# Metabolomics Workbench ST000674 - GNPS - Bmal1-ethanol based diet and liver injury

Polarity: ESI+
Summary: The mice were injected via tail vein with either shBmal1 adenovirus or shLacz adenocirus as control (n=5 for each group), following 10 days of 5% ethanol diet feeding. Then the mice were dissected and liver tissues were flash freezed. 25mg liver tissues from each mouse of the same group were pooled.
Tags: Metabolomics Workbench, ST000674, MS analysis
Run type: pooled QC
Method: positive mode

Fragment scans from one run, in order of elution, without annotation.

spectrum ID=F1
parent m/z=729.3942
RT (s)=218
#peak_mz,Relative
59.0642,2
557.1661,3
588.4272,1
609.1924,4
614.1716,1
616.1797,29
617.1750,4
631.1224,1
632.1608,1
633.1703,9
633.1876,1
669.0919,2
729.3980,100
//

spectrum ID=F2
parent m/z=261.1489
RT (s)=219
#peak_mz,Relative
88.1117,5
98.9773,100
99.9799,31
140.0009,18
141.0081,19
141.0282,19
141.0358,12
143.0493,25
159.0285,38
160.0397,20
201.0208,7
201.0808,22
220.1091,92
244.1501,8
261.1469,38
//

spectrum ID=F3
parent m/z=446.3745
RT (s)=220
#peak_mz,Relative
88.1211,2
137.0945,2
164.0858,4
165.0887,24
177.1289,2
205.1188,4
365.3164,4
365.3382,2
383.3255,7
401.3369,38
418.1573,3
428.2214,3
428.3670,18
429.1975,4
429.3028,3
429.3684,7
446.3763,100
//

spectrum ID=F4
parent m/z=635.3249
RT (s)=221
#peak_mz,Relative
163.1084,4
219.1737,6
271.2036,3
279.1115,4
305.0352,2
467.1367,9
500.1474,4
500.1780,1
523.1802,2
523.2057,21
557.1449,2
559.1656,2
573.1705,7
579.2616,31
617.1682,2
618.1813,15
635.3227,100
//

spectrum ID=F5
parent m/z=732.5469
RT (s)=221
#peak_mz,Relative
133.0905,3
184.0732,18
547.3170,6
614.1764,8
616.1861,5
672.2348,3
732.5491,100
//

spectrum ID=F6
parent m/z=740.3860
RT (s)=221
#peak_mz,Relative
88.1116,10
184.0721,10
381.2937,40
382.3004,34
413.2719,4
414.2685,7
599.4793,4
616.1796,5
618.1614,3
636.1675,4
644.1628,5
644.1785,5
680.2932,2
699.2446,3
699.2654,3
740.3918,100
//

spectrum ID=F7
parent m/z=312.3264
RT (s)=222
#peak_mz,Relative
74.0949,1
157.1331,3
185.0860,3
193.1248,1
221.1147,1
239.1281,3
242.2455,3
256.2609,16
267.1750,2
270.1420,2
277.2050,3
282.1878,3
295.1750,4
295.2012,8
312.3280,100
//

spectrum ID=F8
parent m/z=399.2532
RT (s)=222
#peak_mz,Relative
59.0669,5
101.0949,3
143.0175,4
175.0192,15
199.0704,17
256.9701,2
294.9568,5
298.3102,4
299.1569,15
338.9449,4
338.9627,9
399.2492,100
//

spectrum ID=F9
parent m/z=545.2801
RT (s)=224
#peak_mz,Relative
111.1167,5
129.1294,5
415.3177,5
417.1546,100
425.2555,5
426.1069,14
439.1234,10
440.1266,6
441.1322,7
470.1033,9
484.1273,5
485.0859,13
485.1194,63
485.1947,8
487.1474,5
545.2870,21
//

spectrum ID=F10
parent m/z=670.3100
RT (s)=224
#peak_mz,Relative
59.0648,5
417.1606,4
529.3857,5
541.1509,6
597.2206,34
617.1741,19
640.1741,4
653.2758,100
653.3326,4
653.3672,11
//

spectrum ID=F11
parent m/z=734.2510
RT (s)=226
#peak_mz,Relative
521.1388,5
594.1723,8
616.1746,100
638.1534,38
674.2271,23
734.2438,6
//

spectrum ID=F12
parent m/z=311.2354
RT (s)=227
#peak_mz,Relative
57.0723,4
121.0619,11
165.0591,33
168.0500,13
194.1555,14
203.1044,15
221.1113,31
237.1016,16
253.0940,8
294.1779,44
294.1994,27
311.2362,100
//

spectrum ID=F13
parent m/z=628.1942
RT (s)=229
#peak_mz,Relative
207.0314,8
223.0629,26
266.9977,23
281.0492,24
297.0818,8
341.0170,21
355.0699,97
371.1013,100
429.0874,15
445.1207,28
593.1584,8
611.1657,6
628.1933,60
//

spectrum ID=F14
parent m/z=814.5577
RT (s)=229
#peak_mz,Relative
184.0736,10
313.2758,1
616.1691,1
637.4863,1
644.4277,1
655.4903,2
673.5171,1
755.4749,1
760.5112,1
778.4958,3
778.5533,2
796.5348,17
814.5522,100
//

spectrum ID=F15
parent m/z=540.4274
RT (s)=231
#peak_mz,Relative
133.0824,3
207.0345,3
225.0745,5
241.1385,1
241.1467,5
339.3046,18
340.3178,10
372.9720,1
397.3762,6
479.2796,10
479.2922,8
505.3837,18
523.1251,2
523.3845,8
523.4213,14
540.4197,100
//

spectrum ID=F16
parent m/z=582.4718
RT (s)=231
#peak_mz,Relative
88.1137,100
119.0829,26
120.0876,26
403.3046,30
564.3913,27
564.5036,27
565.3697,49
565.3898,13
//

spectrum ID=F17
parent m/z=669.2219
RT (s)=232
#peak_mz,Relative
59.0631,18
341.2368,1
616.1803,11
639.1631,3
669.2197,100
//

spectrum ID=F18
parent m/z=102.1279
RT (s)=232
#peak_mz,Relative
58.0683,9
60.0483,70
60.0844,15
74.0984,7
102.1296,100
//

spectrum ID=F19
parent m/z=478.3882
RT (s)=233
#peak_mz,Relative
88.0790,4
88.1130,100
183.0396,7
229.0023,15
380.1200,7
418.1630,9
435.1612,8
436.1767,30
478.3884,81
//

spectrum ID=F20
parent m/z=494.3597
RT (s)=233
#peak_mz,Relative
229.0067,2
322.3432,27
340.3607,13
420.3050,1
420.3261,4
435.1843,4
451.3235,1
476.3487,19
477.2135,5
492.7787,2
494.3628,100
//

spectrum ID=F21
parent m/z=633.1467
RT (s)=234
#peak_mz,Relative
375.0978,1
498.1533,10
532.1520,2
542.1348,4
556.1451,3
556.1658,3
557.1609,1
560.1461,9
571.1779,11
573.1356,3
615.1516,3
616.1736,24
616.2139,1
616.4644,2
633.1543,100
//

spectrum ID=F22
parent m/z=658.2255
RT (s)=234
#peak_mz,Relative
371.0984,4
658.2206,100
//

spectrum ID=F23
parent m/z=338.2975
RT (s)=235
#peak_mz,Relative
59.0637,3
84.0783,5
88.1105,4
92.0560,3
93.0710,5
94.0759,3
96.0877,4
120.0872,4
121.0954,10
127.0805,3
131.0805,5
132.0891,4
133.0858,3
150.0949,3
176.1175,4
191.1339,4
209.1153,8
218.0349,6
243.2084,3
246.2332,6
255.1641,5
261.2501,3
264.2727,22
269.2320,5
278.2826,21
279.1008,5
280.1027,3
287.2388,6
289.2445,24
294.2744,14
296.1978,5
297.1532,5
303.1808,5
321.1347,3
321.2707,59
338.2977,100
//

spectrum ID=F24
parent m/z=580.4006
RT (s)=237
#peak_mz,Relative
119.0870,30
184.0703,7
293.2163,5
325.1248,15
399.1467,12
412.1346,7
422.1241,5
425.0985,8
439.1164,3
440.1257,7
455.1361,3
455.1591,9
469.1000,7
473.1660,5
484.1205,14
511.2206,4
520.3604,7
539.2204,6
563.3761,75
580.3975,100
//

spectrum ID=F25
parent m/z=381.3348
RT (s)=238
#peak_mz,Relative
154.9283,2
172.9437,1
195.1315,4
214.9828,3
260.9572,1
321.2100,6
321.2347,3
381.3364,100
//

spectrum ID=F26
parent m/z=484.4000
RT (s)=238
#peak_mz,Relative
88.1123,2
95.0512,3
137.1005,2
271.2460,3
343.3348,1
389.3365,4
407.3680,8
425.1162,21
467.3135,3
467.3531,6
467.4508,8
484.3936,100
//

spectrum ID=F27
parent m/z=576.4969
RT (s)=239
#peak_mz,Relative
137.1310,6
279.2347,42
447.3393,6
523.4560,6
541.4661,14
559.4706,100
576.4922,86
//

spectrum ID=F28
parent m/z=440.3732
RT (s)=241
#peak_mz,Relative
81.0730,7
83.0843,6
88.1135,6
180.9861,4
198.9870,7
331.2582,9
363.3394,41
379.3355,10
379.3551,40
379.3687,42
399.2721,10
405.3280,13
405.3758,29
423.2214,14
423.3126,14
423.3509,100
//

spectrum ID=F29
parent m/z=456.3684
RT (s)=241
#peak_mz,Relative
132.1355,5
137.0971,5
137.1269,5
167.1777,6
315.3130,23
333.3217,21
344.9435,23
351.3313,40
421.3614,28
439.3359,100
456.3641,64
//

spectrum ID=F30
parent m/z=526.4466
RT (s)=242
#peak_mz,Relative
59.0718,10
88.1140,100
89.0597,11
104.1137,6
133.0684,20
136.0929,14
151.0779,7
177.1070,8
184.0782,42
191.0891,12
235.1129,9
295.1832,15
324.9894,16
337.2784,5
341.1793,93
341.3159,16
385.2827,55
481.3839,6
508.3600,13
509.3534,27
509.3943,40
//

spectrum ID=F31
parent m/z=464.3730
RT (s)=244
#peak_mz,Relative
74.0996,80
125.0021,7
207.0272,9
223.0612,8
267.0004,48
281.0446,20
281.0589,5
343.0189,8
355.0678,48
357.0839,14
423.3297,6
447.1160,13
447.2802,6
464.3681,100
//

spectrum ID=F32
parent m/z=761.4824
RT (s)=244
#peak_mz,Relative
179.1057,4
184.0728,17
219.1747,84
614.1826,8
688.4069,4
701.3988,5
744.4556,11
761.4871,100
//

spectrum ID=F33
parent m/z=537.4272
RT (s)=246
#peak_mz,Relative
59.0631,20
479.3690,2
504.0957,2
520.1324,2
537.4234,100
//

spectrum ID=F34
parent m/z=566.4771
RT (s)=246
#peak_mz,Relative
88.1130,36
369.3520,68
479.3763,7
548.3753,5
566.4749,100
//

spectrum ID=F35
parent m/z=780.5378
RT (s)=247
#peak_mz,Relative
146.9796,1
184.0748,5
309.2468,1
311.2643,1
361.2791,1
373.3185,1
562.2458,1
569.4628,1
575.4996,1
577.5292,1
587.4581,1
587.4931,1
591.5042,1
595.5188,2
597.4421,1
597.4643,1
597.4870,3
597.5135,1
617.1664,1
617.1910,1
618.1760,1
618.2022,3
621.4754,2
621.4998,2
633.1791,1
639.4742,1
639.4943,1
718.4032,1
720.2960,2
721.4658,6
721.4949,4
762.4994,10
780.5466,100
//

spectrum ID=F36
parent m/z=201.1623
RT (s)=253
#peak_mz,Relative
91.0569,22
98.9778,65
99.9801,34
100.9630,17
140.0055,27
141.0077,27
141.0647,27
159.9713,100
//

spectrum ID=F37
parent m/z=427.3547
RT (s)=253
#peak_mz,Relative
59.0631,1
81.0712,2
88.1167,1
97.1023,1
101.1059,1
120.0875,1
301.1411,1
366.9497,1
409.3501,1
410.3265,1
410.3665,2
427.3566,100
//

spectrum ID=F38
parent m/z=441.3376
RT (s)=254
#peak_mz,Relative
81.0730,11
83.0491,5
88.1154,12
109.0982,13
121.1004,10
128.9492,6
131.0873,4
133.0654,24
133.1015,9
135.0771,7
135.1209,4
137.1271,7
145.0996,5
147.1144,11
149.1293,5
165.0912,12
172.9452,21
189.1637,13
195.1061,8
257.2292,9
274.9244,9
299.2630,13
307.1185,10
321.2059,50
321.2228,17
381.2335,26
381.2869,15
383.3051,64
406.3834,15
423.3220,12
423.3586,100
424.3651,26
//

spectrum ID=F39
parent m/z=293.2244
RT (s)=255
#peak_mz,Relative
102.1323,51
133.0998,58
154.0844,62
209.1256,24
223.1476,100
233.0453,26
251.1779,27
//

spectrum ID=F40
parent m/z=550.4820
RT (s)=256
#peak_mz,Relative
74.0985,1
88.1109,12
135.0753,2
161.0951,2
184.0744,6
378.1346,6
532.3280,7
533.2549,11
533.3038,11
533.4423,18
533.4709,11
550.4818,100
//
